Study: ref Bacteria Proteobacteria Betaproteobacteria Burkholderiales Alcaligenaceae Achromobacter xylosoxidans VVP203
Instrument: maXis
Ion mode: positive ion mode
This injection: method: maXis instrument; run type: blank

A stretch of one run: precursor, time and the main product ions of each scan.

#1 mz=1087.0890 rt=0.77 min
peaks <- data.frame(x = c(120.082, 152.074, 166.086, 175.117, 254.156, 306.085, 338.117, 359.147, 452.204, 578.163, 841.247, 921.924, 922.009, 923.011, 924.001, 925.022, 944.030),
  rel = c(6, 7, 42, 7, 6, 9, 9, 9, 8, 8, 7, 5, 100, 21, 14, 5, 8))

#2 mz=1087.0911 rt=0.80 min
peaks <- data.frame(x = c(159.068, 166.087, 167.092, 175.114, 218.142, 219.180, 291.139, 294.176, 306.078, 590.177, 922.011, 923.008, 923.996, 925.013),
  rel = c(6, 28, 4, 6, 6, 7, 6, 5, 5, 5, 100, 25, 4, 4))

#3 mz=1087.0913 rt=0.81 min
peaks <- data.frame(x = c(120.080, 166.085, 284.097, 340.189, 394.144, 430.176, 577.107, 577.246, 755.383, 779.226, 921.584, 922.010, 923.001),
  rel = c(16, 23, 7, 8, 8, 11, 7, 4, 7, 7, 7, 100, 33))

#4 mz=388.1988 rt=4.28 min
peaks <- data.frame(x = c(113.074, 171.150, 178.091, 194.129, 199.145, 217.069, 284.100, 293.139, 297.141, 298.153, 300.090, 311.139, 320.143, 321.146, 342.176, 345.671, 347.105, 352.655, 359.174, 361.184, 361.667, 368.670, 369.169, 369.674, 375.659),
  rel = c(32, 100, 21, 22, 23, 21, 27, 22, 67, 25, 27, 29, 49, 32, 22, 24, 21, 36, 21, 22, 33, 34, 31, 21, 31))

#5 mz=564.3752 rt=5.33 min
peaks <- data.frame(x = c(139.077, 166.907, 176.057, 187.097, 202.103, 224.900, 229.153, 231.128, 242.282, 282.223, 293.917, 312.932, 325.147, 330.911, 352.023, 390.875, 399.085, 405.272, 408.175, 410.923, 415.266, 431.075, 437.979, 450.245, 459.014, 469.185, 549.568, 555.343),
  rel = c(53, 42, 45, 61, 42, 53, 100, 42, 41, 58, 49, 43, 55, 47, 45, 40, 46, 53, 41, 41, 58, 61, 46, 45, 43, 47, 47, 41))

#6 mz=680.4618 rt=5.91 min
peaks <- data.frame(x = c(206.970, 303.150, 322.871, 350.913, 413.255, 444.330, 444.724, 453.180, 454.185, 471.285, 483.254, 490.866, 502.923, 503.182, 511.987, 513.905, 529.058, 534.932, 548.791, 555.184, 556.384, 570.958, 584.668, 645.968, 650.214, 675.951, 677.808, 680.461),
  rel = c(24, 26, 27, 23, 19, 19, 28, 25, 27, 23, 21, 20, 20, 22, 19, 28, 29, 26, 22, 19, 19, 21, 20, 25, 23, 20, 20, 100))

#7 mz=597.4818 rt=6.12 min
peaks <- data.frame(x = c(101.954, 126.999, 127.019, 140.099, 146.075, 186.009, 202.112, 208.107, 226.953, 232.036, 236.163, 243.146, 254.025, 271.045, 293.097, 307.161, 307.224, 310.063, 310.235, 310.285, 311.168, 311.239, 312.241, 321.244, 427.977, 455.075, 455.190, 485.284),
  rel = c(6, 8, 7, 7, 7, 8, 7, 6, 8, 8, 9, 7, 8, 8, 8, 10, 6, 8, 100, 8, 7, 13, 11, 6, 7, 7, 6, 6))

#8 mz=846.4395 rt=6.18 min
peaks <- data.frame(x = c(59.000, 101.964, 119.085, 135.083, 151.010, 224.882, 254.100, 259.061, 263.138, 277.111, 281.138, 282.170, 296.116, 308.168, 379.092, 386.240, 415.208, 416.217, 432.233, 435.227, 437.087, 437.192, 438.194, 645.145, 713.012, 715.052, 727.036, 757.040),
  rel = c(5, 5, 23, 14, 4, 4, 4, 4, 5, 6, 16, 5, 4, 4, 5, 5, 36, 12, 8, 5, 4, 100, 7, 4, 4, 4, 4, 4))

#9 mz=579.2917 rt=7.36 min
peaks <- data.frame(x = c(89.072, 118.995, 129.107, 135.003, 137.164, 148.940, 150.195, 172.034, 213.037, 240.130, 245.068, 251.146, 259.087, 275.165, 292.845, 301.141, 302.148, 303.153, 303.236, 304.143, 319.146, 339.226, 388.208, 395.246, 440.241, 470.280, 497.206, 512.059),
  rel = c(11, 12, 10, 9, 10, 10, 7, 8, 7, 12, 9, 8, 9, 7, 8, 100, 43, 9, 11, 13, 16, 8, 7, 7, 7, 8, 7, 9))

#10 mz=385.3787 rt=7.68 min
peaks <- data.frame(x = c(95.088, 109.104, 113.138, 132.953, 142.932, 165.163, 178.161, 181.078, 182.080, 184.980, 204.934, 212.985, 223.064, 256.817, 284.137, 287.040, 307.007, 324.327, 325.215, 325.334, 326.051, 326.899, 329.972, 339.223, 367.299, 383.837),
  rel = c(12, 10, 12, 11, 13, 11, 8, 7, 9, 5, 8, 10, 5, 9, 11, 7, 9, 100, 7, 29, 7, 9, 5, 9, 9, 6))

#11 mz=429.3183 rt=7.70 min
peaks <- data.frame(x = c(129.055, 141.018, 144.071, 158.966, 164.118, 167.008, 179.154, 184.980, 197.015, 204.149, 238.175, 256.228, 302.942, 312.295, 313.316, 314.193, 324.330, 325.332, 326.327, 332.998, 343.221, 348.957, 355.209, 361.112, 375.159, 384.297, 396.188, 429.317),
  rel = c(8, 8, 13, 12, 11, 14, 9, 11, 12, 10, 17, 15, 10, 10, 11, 10, 25, 11, 10, 8, 10, 8, 11, 7, 18, 7, 12, 100))

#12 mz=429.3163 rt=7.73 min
peaks <- data.frame(x = c(75.968, 140.957, 142.019, 146.917, 185.134, 203.187, 208.001, 259.926, 266.914, 270.855, 270.944, 276.023, 291.004, 296.044, 298.025, 302.168, 311.289, 314.204, 324.324, 325.144, 335.210, 371.161, 372.219, 383.245, 412.294, 427.410, 427.459, 429.316),
  rel = c(11, 12, 12, 10, 9, 13, 11, 7, 8, 10, 8, 13, 13, 8, 12, 11, 7, 10, 15, 7, 7, 8, 7, 7, 7, 8, 7, 100))
